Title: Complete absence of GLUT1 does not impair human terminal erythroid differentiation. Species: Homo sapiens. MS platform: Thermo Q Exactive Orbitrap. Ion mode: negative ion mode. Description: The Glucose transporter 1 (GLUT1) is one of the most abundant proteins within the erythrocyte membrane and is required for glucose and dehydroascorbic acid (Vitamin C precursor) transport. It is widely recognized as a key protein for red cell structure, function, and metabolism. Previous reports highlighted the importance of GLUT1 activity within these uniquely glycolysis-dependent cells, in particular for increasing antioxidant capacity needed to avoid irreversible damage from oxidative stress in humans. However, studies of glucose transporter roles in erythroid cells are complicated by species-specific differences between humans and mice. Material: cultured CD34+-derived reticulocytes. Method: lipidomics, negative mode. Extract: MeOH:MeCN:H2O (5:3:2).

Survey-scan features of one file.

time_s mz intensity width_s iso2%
3 894.1563 1.1e4 4 -
4 239.1288 1.0e4 9 -
4 166.0395 8.4e3 8 -
4 229.1189 9.9e3 9 -
4 242.1396 8.4e3 8 -
4 278.1511 1.1e4 10 -
4 182.1179 9.5e3 7 -
4 209.1039 8.8e3 4 -
4 267.1350 8.8e3 2 -
4 265.1557 8.6e3 4 -
5 270.1357 8.0e3 3 -
5 257.1398 7.0e3 3 -
5 222.0882 8.4e3 4 -
5 132.8990 7.9e3 4 -
6 817.1557 1.0e4 5 -
6 200.0823 1.0e4 2 -
6 162.0187 9.0e3 8 -
6 180.9227 1.0e4 9 -
6 298.0467 9.7e3 6 -
6 146.0348 9.1e3 8 -
6 195.9052 8.3e3 3 -
7 130.0497 9.7e3 10 -
7 178.0866 9.4e3 6 -
7 271.1663 8.3e3 2 -
7 227.0928 8.2e3 4 -
7 142.9238 7.9e3 7 -
7 141.0543 1.3e4 3 -
7 158.0893 9.2e3 6 -
7 283.2281 8.6e3 5 -
7 1118.2086 8.6e3 6 -
7 139.0753 8.5e3 5 -
8 172.0611 1.0e4 4 -
8 299.0439 9.3e3 3 -
8 179.0556 8.0e3 2 -
8 181.0862 1.0e4 5 -
8 177.9077 8.7e3 4 -
8 218.9987 9.1e3 3 -
8 245.8239 8.8e3 3 -
9 156.0768 9.0e3 6 -
9 301.1666 8.2e3 4 -
9 151.0390 1.2e4 7 -
10 301.1443 9.7e3 5 -
10 310.1773 9.7e3 2 -
10 876.1461 1.2e4 5 -
10 1178.1779 1.1e4 9 -
10 141.0543 1.0e4 3 -
10 211.9188 9.1e3 9 -
10 159.0554 9.1e3 5 -
11 153.0547 9.2e3 5 -
11 203.9994 7.0e3 2 -
11 235.9783 4.4e4 4 -
11 232.1199 9.6e3 4 -
18 450.9215 1.6e5 5 -
21 227.1007 1.5e5 6 -
21 141.0520 9.8e4 6 -
22 335.0894 8.4e4 9 -
22 165.0270 8.1e4 3 -
23 343.1056 9.7e4 5 -
23 315.0988 6.7e4 3 -
23 176.0820 6.6e4 55 -
23 611.1447 4.7e4 9 -
23 162.0662 3.5e4 52 -
23 188.0821 3.5e4 52 -
23 322.0689 8.8e4 10 -
23 359.0797 7.7e4 4 -
23 270.0031 5.5e4 10 -
23 501.3044 3.7e4 14 -
23 177.0660 3.1e4 3 -
23 399.9796 2.8e4 6 -
23 351.0636 2.7e4 7 -
24 267.0656 1.6e5 19 -
24 241.0729 5.4e4 3 -
24 159.9745 4.2e4 8 -
24 166.0975 4.2e4 47 -
24 249.0224 4.0e4 4 -
24 194.0452 3.8e4 3 -
24 136.0504 3.4e4 40 -
24 208.1085 3.3e4 52 -
24 271.9985 2.6e4 5 -
24 317.0787 2.4e4 6 -
24 179.0929 1.9e4 11 -
24 316.9788 4.1e4 19 -
24 248.1404 3.6e4 53 -
25 269.0812 5.5e4 15 -
25 606.0745 4.7e4 9 -
25 209.0595 3.0e4 10 -
25 196.1085 2.9e4 46 -
25 206.9670 1.7e4 3 -
25 223.0753 9.3e4 16 -
25 192.9579 5.5e4 44 -
25 239.0708 5.4e4 14 -
25 217.1088 3.6e4 49 -
25 210.1242 2.9e4 60 -
25 234.1245 2.9e4 53 -
25 189.0384 2.7e4 5 -
25 207.0439 2.1e4 13 -
26 158.9380 9.8e4 153 -
26 129.0908 7.5e4 20 -
26 317.9764 5.8e4 30 -
26 221.0597 4.9e4 17 -
26 218.9857 3.9e4 3 -
26 152.0342 3.8e4 3 -
26 254.0895 2.6e4 13 -
26 231.0903 2.4e4 22 -
26 241.1444 1.8e4 15 -
26 583.3601 1.4e5 6 -
26 136.0392 9.1e4 5 -
26 325.1656 2.3e4 8 -
27 209.1540 3.0e4 4 -
27 263.1513 1.8e4 3 -
27 241.0114 1.5e4 10 -
27 210.9308 4.3e4 44 -
27 174.0010 3.2e4 7 -
27 253.1444 2.5e4 3 -
27 168.0017 8.5e4 9 -
27 211.9287 7.5e4 46 -
27 237.1122 2.6e4 4 -
28 149.0084 9.3e4 7 -
28 176.9800 3.9e4 30 -
28 178.9773 1.4e4 31 -
28 303.1214 2.8e4 4 -
28 237.4722 2.6e4 2 -
28 204.9398 2.0e4 48 -
28 166.0394 1.7e4 5 -
29 141.0215 3.8e4 6 -
29 213.9257 2.7e4 42 -
29 182.9206 2.4e4 10 -
29 151.0389 1.9e4 9 -
29 146.0812 1.5e4 61 -
29 141.0544 1.2e4 5 -
29 219.1135 1.1e4 2 -
29 180.9226 3.6e4 11 -
29 267.1142 2.2e4 4 -
29 1175.1787 1.1e4 3 -
30 327.1815 4.3e4 4 -
30 587.9786 1.4e4 3 -
30 239.2011 1.4e4 3 -
30 162.8924 1.3e5 42 -
30 269.1759 9.3e4 3 -
30 160.8916 8.4e4 44 -
30 159.8928 7.8e4 43 -
30 161.8930 5.1e4 42 -
30 193.0975 3.2e4 65 -
30 135.0552 3.1e4 60 -
30 138.0184 2.2e4 9 -
30 257.1756 1.8e4 6 -
30 205.0648 1.6e4 6 -
30 238.8699 1.4e4 8 -
30 622.9277 1.4e4 4 -
30 299.0264 1.3e4 6 -
31 212.9270 2.8e4 43 -
31 177.0912 2.1e4 5 -
31 235.1334 2.1e4 47 -
31 175.0616 1.3e4 7 -
31 741.1469 1.2e4 3 -
31 370.0693 5.7e4 3 -
32 329.2334 3.3e4 5 -
32 329.1146 1.3e4 3 -
32 745.1385 1.3e4 6 -
32 241.1084 1.3e4 6 -
32 195.0769 1.2e4 3 -
32 156.8938 7.5e4 45 -
32 329.1430 2.5e4 4 -
32 267.1238 1.8e4 4 -
32 149.0597 1.4e4 9 -
32 343.1299 1.3e4 3 -
32 170.0925 1.2e4 3 -
33 164.8944 5.2e4 40 -
33 204.9034 4.9e4 43 -
33 141.0101 2.6e4 9 -
33 206.9054 2.3e4 31 -
33 226.9940 1.5e4 3 -
33 289.1669 1.4e4 4 -
33 167.1067 1.3e4 4 -
33 176.9349 1.3e4 4 -
33 176.9593 1.1e4 3 -
33 245.1057 1.6e4 31 -
34 279.1601 3.9e4 5 -
34 211.0973 2.4e4 5 -
34 240.8706 1.8e4 29 -
34 594.1228 1.2e4 7 -
34 162.0550 1.5e5 4 -
34 313.1658 3.1e4 3 -
34 153.0910 2.0e4 16 -
34 215.1645 1.5e4 6 -
34 135.9198 1.3e4 14 -
34 307.1551 3.0e4 4 -
35 160.0506 1.1e4 6 -
35 152.0706 2.6e4 137 -
35 201.1489 1.1e4 4 -
35 287.9943 1.0e4 3 -
36 213.9078 1.8e4 56 -
36 205.1591 3.3e4 5 -
36 173.0922 1.1e4 3 -
36 277.1444 8.8e4 5 -
36 203.9039 1.9e4 40 -
36 287.1511 1.2e4 15 -
36 176.0919 9.2e3 3 -
37 271.1089 4.0e4 4 -
37 253.0974 2.5e4 4 -
